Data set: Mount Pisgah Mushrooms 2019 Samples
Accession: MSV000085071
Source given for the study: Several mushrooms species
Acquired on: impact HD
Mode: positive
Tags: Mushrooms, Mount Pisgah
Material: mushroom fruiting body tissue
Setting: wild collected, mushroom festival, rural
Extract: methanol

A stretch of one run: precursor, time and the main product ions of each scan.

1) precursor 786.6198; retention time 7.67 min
105.0436(4.2%) 122.0715(5.5%)
124.9736(4.5%) 184.0540(100.0%)
185.0596(5.3%) 207.9846(3.6%)
437.1946(5.9%) 599.4969(6.9%)
699.5540(32.8%) 700.5589(23.6%)
701.5640(5.0%) 712.5896(10.9%)
739.4354(3.7%) 786.6246(39.6%)

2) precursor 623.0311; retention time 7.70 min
282.2668(7.2%) 291.9247(7.6%)
331.9467(7.2%) 351.9522(8.9%)
393.9634(21.4%) 413.9708(12.7%)
415.9674(19.3%) 455.9830(15.0%)
475.9885(34.6%) 477.9852(38.8%)
540.0029(100.0%) 541.0074(11.2%)
558.0143(22.4%) 623.0311(96.7%)

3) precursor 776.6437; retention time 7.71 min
184.9606(3.8%) 192.9885(3.4%)
236.1316(8.9%) 496.3928(4.7%)
498.3784(14.6%) 499.3757(4.6%)
514.4097(27.4%) 515.4055(12.9%)
739.4230(4.7%) 740.4307(4.0%)
773.5177(3.8%) 773.6146(4.5%)
774.6285(4.4%) 776.6421(100.0%)

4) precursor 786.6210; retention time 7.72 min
105.0432(3.4%) 184.0538(100.0%)
185.0573(5.8%) 365.1049(3.9%)
448.3645(3.8%) 600.5023(4.3%)
699.5555(48.3%) 700.5562(23.8%)
701.5725(6.2%) 712.5916(12.2%)
713.6108(4.3%) 739.4355(3.7%)
783.6429(3.9%) 786.6217(37.0%)

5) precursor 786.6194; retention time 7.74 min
184.0539(100.0%) 185.0585(9.9%)
416.2792(3.2%) 599.5118(7.2%)
600.5093(5.0%) 603.5322(4.3%)
699.5571(49.7%) 700.5590(19.7%)
701.5696(4.0%) 712.5787(5.4%)
713.5928(4.5%) 739.4325(5.0%)
784.5786(4.4%) 786.6207(41.7%)

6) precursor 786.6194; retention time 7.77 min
105.0428(4.1%) 184.0544(100.0%)
184.8690(2.8%) 599.4996(4.2%)
699.5568(45.5%) 700.5589(33.7%)
701.5648(7.4%) 712.5862(5.4%)
713.5934(7.3%) 727.5577(3.2%)
740.4257(3.0%) 783.5731(4.7%)
784.6087(3.6%) 786.6264(40.1%)

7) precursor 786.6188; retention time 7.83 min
122.0716(4.1%) 184.0540(100.0%)
184.9602(4.1%) 185.0590(5.0%)
263.2227(4.2%) 489.2425(3.4%)
599.5047(6.4%) 699.5529(60.3%)
700.5570(24.3%) 712.5848(13.0%)
739.4363(5.8%) 783.5798(8.7%)
784.6180(6.9%) 786.6257(45.4%)

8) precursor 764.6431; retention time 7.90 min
144.0784(2.5%) 191.9854(3.8%)
236.1348(14.3%) 480.3606(3.4%)
484.3921(4.4%) 498.3747(16.0%)
499.3810(4.8%) 500.3918(3.9%)
502.4067(30.3%) 503.4105(9.0%)
504.4153(2.6%) 761.6238(2.5%)
762.5779(14.3%) 764.6426(100.0%)

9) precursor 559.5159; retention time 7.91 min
123.0578(2.2%) 162.0286(2.5%)
176.0471(3.4%) 184.9632(3.9%)
197.0635(2.1%) 209.0606(2.1%)
239.1094(2.1%) 346.9583(3.3%)
365.0985(3.3%) 499.2760(2.9%)
557.2888(1.9%) 557.4404(8.3%)
559.5151(100.0%)

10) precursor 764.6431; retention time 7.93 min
191.9864(2.4%) 236.1317(11.6%)
480.3650(4.1%) 484.3922(3.3%)
498.3736(9.5%) 499.3748(3.7%)
500.3876(4.0%) 502.4059(26.8%)
503.4077(8.6%) 575.5057(3.0%)
674.5444(2.7%) 761.6147(3.3%)
762.5752(15.1%) 764.6422(100.0%)

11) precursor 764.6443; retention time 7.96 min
236.1338(7.6%) 237.1383(2.3%)
480.3598(4.3%) 484.4034(2.9%)
498.3786(10.3%) 499.3752(4.4%)
500.3922(3.0%) 502.4072(27.0%)
503.4116(10.2%) 504.4235(2.0%)
575.5009(3.2%) 761.6008(2.1%)
762.5782(11.1%) 764.6437(100.0%)

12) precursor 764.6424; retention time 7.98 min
191.9851(2.8%) 236.1340(5.3%)
480.3749(3.1%) 484.4010(2.8%)
485.4025(2.3%) 498.3781(10.2%)
499.3808(3.7%) 500.3882(3.5%)
502.4083(28.5%) 503.4069(9.4%)
603.5323(3.1%) 761.6122(3.6%)
762.5743(10.1%) 764.6432(100.0%)
